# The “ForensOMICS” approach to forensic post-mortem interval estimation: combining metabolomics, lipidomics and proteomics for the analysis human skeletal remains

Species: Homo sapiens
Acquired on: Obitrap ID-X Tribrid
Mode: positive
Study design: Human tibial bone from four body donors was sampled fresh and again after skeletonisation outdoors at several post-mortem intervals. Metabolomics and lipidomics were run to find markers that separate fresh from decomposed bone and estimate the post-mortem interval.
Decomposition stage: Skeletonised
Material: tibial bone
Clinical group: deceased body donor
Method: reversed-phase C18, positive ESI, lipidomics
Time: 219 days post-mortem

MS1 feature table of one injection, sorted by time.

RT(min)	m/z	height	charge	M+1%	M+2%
10.00	568.7346	3.8e5	-	-	-
10.00	590.3847	3.4e5	-	-	-
10.01	583.4093	2.9e5	-	-	-
10.01	666.1301	2.7e5	-	-	-
10.02	381.3408	2.2e5	-	-	-
10.07	958.8045	3.0e5	1	85	-
10.07	545.4559	2.0e5	-	-	-
10.07	636.5554	1.7e5	-	-	-
10.08	723.6279	6.9e5	-	-	-
10.08	724.6277	6.5e5	1	31	-
10.08	529.4611	5.8e5	1	35	-
10.08	757.7536	5.1e5	1	48	-
10.08	786.6955	4.0e5	1	69	-
10.08	960.8189	3.2e5	1	65	-
10.08	473.3987	2.4e5	-	-	-
10.08	761.5449	2.3e5	-	-	-
10.08	695.5060	2.1e5	-	-	-
10.08	891.7427	2.1e5	-	-	-
10.08	862.7465	2.0e5	1	84	-
10.08	1126.8289	1.9e5	-	-	-
10.08	510.3654	1.8e5	-	-	-
10.08	748.5694	1.7e5	-	-	-
10.09	847.2916	3.0e5	1	77	46
10.09	763.6198	2.2e5	-	-	-
10.09	498.3996	1.8e5	-	-	-
10.10	846.2906	3.4e5	-	-	-
10.11	694.6700	4.1e5	-	-	-
10.11	826.7105	2.7e5	1	71	-
10.11	554.4620	2.5e5	-	-	-
10.11	568.4779	2.4e5	-	-	-
10.11	506.3924	2.4e5	-	-	-
10.11	726.6371	2.3e5	-	-	-
10.11	889.7675	2.1e5	-	-	-
10.11	696.5918	2.0e5	-	-	-
10.11	757.0347	2.0e5	-	-	-
10.11	676.6595	1.9e5	-	-	-
10.11	906.2573	1.8e5	-	-	-
10.11	1082.8017	1.7e5	-	-	-
10.11	524.4152	1.7e5	-	-	-
10.11	924.6399	1.9e5	-	-	-
10.12	881.1159	2.2e5	-	-	-
10.12	656.5298	2.2e5	-	-	-
10.12	443.3357	2.2e5	-	-	-
10.12	394.3164	1.8e5	-	-	-
10.12	727.6376	1.7e5	-	-	-
10.13	622.5908	7.0e5	1	35	-
10.13	549.5214	3.6e5	1	46	-
10.13	531.5241	1.8e5	-	-	-
10.13	873.6524	1.8e5	-	-	-
10.14	644.6333	3.6e5	1	57	-
10.14	524.7084	3.1e5	-	-	-
10.14	888.7627	2.9e5	-	-	-
10.14	646.9696	2.6e5	-	-	-
10.14	680.8059	2.5e5	-	-	-
10.14	924.7416	2.2e5	-	-	-
10.14	441.2975	1.9e5	-	-	-
10.14	1092.8373	1.9e5	1	72	-
10.15	713.7117	4.2e5	1	51	-
10.15	684.6250	3.9e5	1	46	-
10.15	887.7211	3.6e5	-	-	-
10.15	916.7925	3.6e5	1	68	-
10.15	665.7959	2.7e5	-	-	-
10.15	692.6527	2.4e5	-	-	-
10.15	666.4663	2.0e5	-	-	-
10.15	602.9431	2.0e5	-	-	-
10.15	587.6228	1.9e5	-	-	-
10.15	897.7130	1.7e5	-	-	-
10.16	563.7367	3.5e5	-	-	-
10.17	583.0749	2.8e5	3	119	-
10.17	651.7895	2.6e5	-	-	-
10.17	624.9562	2.4e5	-	-	-
10.17	641.7766	2.2e5	3	77	-
10.19	1030.8022	5.6e5	1	66	-
10.19	688.6207	2.4e5	1	47	-
10.19	720.6465	2.4e5	-	-	-
10.19	531.3862	2.0e5	-	-	-
10.19	729.5906	1.9e5	-	-	-
10.19	908.6507	1.8e5	-	-	-
10.20	710.6653	3.6e5	1	42	-
10.20	681.6860	2.8e5	1	69	-
10.20	942.8100	2.8e5	1	65	-
10.20	843.7305	2.1e5	-	-	-
10.20	487.3604	2.1e5	-	-	-
10.20	908.7705	2.0e5	1	88	-
10.20	511.4394	1.8e5	-	-	-
10.21	637.1137	3.6e5	-	-	-
10.21	856.7214	2.3e5	1	71	-
10.21	705.5134	2.2e5	-	-	-
10.21	642.1118	2.1e5	-	-	-
10.21	569.0688	1.8e5	-	-	-
10.21	484.3812	1.8e5	-	-	-
10.21	630.4755	1.7e5	-	-	-
10.23	603.6182	1.9e5	-	-	-
10.24	914.7781	3.1e5	1	64	-
10.24	651.1208	2.9e5	-	-	-
10.24	1008.3065	1.9e5	1	95	-
10.24	709.6315	1.7e5	-	-	-
10.25	646.9696	2.2e5	-	-	-
10.25	608.0978	1.7e5	-	-	-
10.26	828.7576	2.3e5	1	44	-
